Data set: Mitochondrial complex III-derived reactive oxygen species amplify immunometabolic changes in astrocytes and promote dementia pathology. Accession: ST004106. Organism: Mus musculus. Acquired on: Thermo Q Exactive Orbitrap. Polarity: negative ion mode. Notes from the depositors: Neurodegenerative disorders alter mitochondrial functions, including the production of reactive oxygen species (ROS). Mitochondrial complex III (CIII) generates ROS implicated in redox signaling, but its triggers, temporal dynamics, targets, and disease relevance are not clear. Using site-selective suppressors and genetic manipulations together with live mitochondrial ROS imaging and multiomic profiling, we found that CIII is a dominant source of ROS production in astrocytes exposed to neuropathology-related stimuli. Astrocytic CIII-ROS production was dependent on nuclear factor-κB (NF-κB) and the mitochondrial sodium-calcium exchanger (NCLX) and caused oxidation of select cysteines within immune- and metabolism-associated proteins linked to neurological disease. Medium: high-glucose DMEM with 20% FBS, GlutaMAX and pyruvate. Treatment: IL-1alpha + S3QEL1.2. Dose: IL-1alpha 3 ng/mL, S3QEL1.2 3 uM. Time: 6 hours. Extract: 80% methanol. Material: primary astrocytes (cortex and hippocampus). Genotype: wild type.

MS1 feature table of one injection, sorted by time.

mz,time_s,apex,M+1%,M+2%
448.037,573,3.0e4,-,-
298.931,573,2.9e4,-,-
320.984,573,2.7e4,-,-
181.029,574,2.5e5,-,-
365.031,574,2.0e5,22,16
164.039,574,1.4e5,-,-
260.963,574,8.0e4,-,-
282.957,574,5.3e4,-,-
370.124,574,5.3e4,-,-
463.008,574,3.3e4,-,-
246.041,574,3.1e4,-,-
215.092,574,2.9e4,-,-
424.969,574,2.3e4,-,-
252.066,576,5.6e4,-,-
142.025,576,2.7e4,-,-
223.020,577,3.7e5,6,-
116.972,577,1.6e5,-,-
153.017,577,9.6e4,-,-
118.969,577,5.6e4,-,-
117.929,577,4.5e4,-,-
196.028,577,4.0e4,-,-
263.012,577,3.9e4,-,-
156.991,578,2.5e5,-,-
305.023,578,1.7e5,-,-
403.070,578,9.4e4,-,-
201.038,578,8.3e4,-,-
260.974,578,8.3e4,-,-
343.049,578,7.8e4,-,-
425.052,578,6.9e4,-,-
146.082,578,4.7e4,-,-
238.994,578,3.9e4,-,-
141.011,578,3.8e4,-,-
403.083,578,3.5e4,-,-
302.073,578,3.2e4,-,-
142.005,578,3.1e4,-,-
305.010,578,2.9e4,-,-
101.036,578,2.4e4,-,-
146.046,580,2.8e5,-,-
194.946,580,2.2e5,-,-
306.076,580,1.1e5,-,-
174.947,580,1.1e5,-,-
216.928,580,1.0e5,-,-
124.007,580,9.4e4,-,-
278.981,580,8.7e4,-,-
78.959,580,7.7e4,-,-
359.036,580,7.3e4,-,-
359.023,580,6.9e4,-,-
89.021,580,6.8e4,-,-
171.027,580,5.6e4,-,-
156.998,580,4.7e4,-,-
441.026,580,2.9e4,-,-
183.041,580,2.9e4,-,-
132.946,580,2.7e4,-,-
125.024,581,3.3e5,-,-
275.054,581,1.0e5,-,-
232.924,581,7.8e4,-,-
223.008,581,3.5e4,-,-
321.067,582,3.2e5,19,13
261.046,582,2.3e5,-,-
261.059,582,1.6e5,-,-
258.982,582,8.8e4,-,-
179.035,582,7.2e4,-,-
171.015,582,4.4e4,-,-
125.900,582,4.2e4,-,-
165.019,582,3.8e4,-,-
326.145,582,3.7e4,-,-
178.051,582,3.4e4,-,-
243.048,582,3.1e4,-,-
281.124,582,2.9e4,-,-
463.093,583,2.5e5,16,-
187.097,583,1.6e5,-,-
321.080,583,1.6e5,-,-
219.034,583,1.4e5,-,-
344.102,583,1.4e5,-,-
282.033,583,1.2e5,-,-
211.039,583,1.1e5,-,-
132.067,583,9.8e4,-,-
462.096,583,9.1e4,-,-
274.177,583,8.6e4,-,-
216.099,583,8.2e4,-,-
293.068,583,8.0e4,-,-
307.084,583,7.9e4,-,-
215.019,583,7.5e4,-,-
215.047,583,7.3e4,-,-
436.075,583,7.1e4,-,-
217.021,583,7.0e4,-,-
135.971,583,6.7e4,-,-
540.130,583,6.3e4,-,-
222.044,583,5.4e4,-,-
427.125,583,5.1e4,-,-
374.075,583,5.0e4,-,-
215.016,583,5.0e4,-,-
454.240,583,4.9e4,-,-
161.036,583,4.2e4,-,-
348.087,583,4.2e4,-,-
114.936,583,3.7e4,-,-
129.013,583,3.6e4,-,-
113.028,583,3.3e4,-,-
130.062,584,3.7e5,-,-
458.128,584,2.9e5,27,17
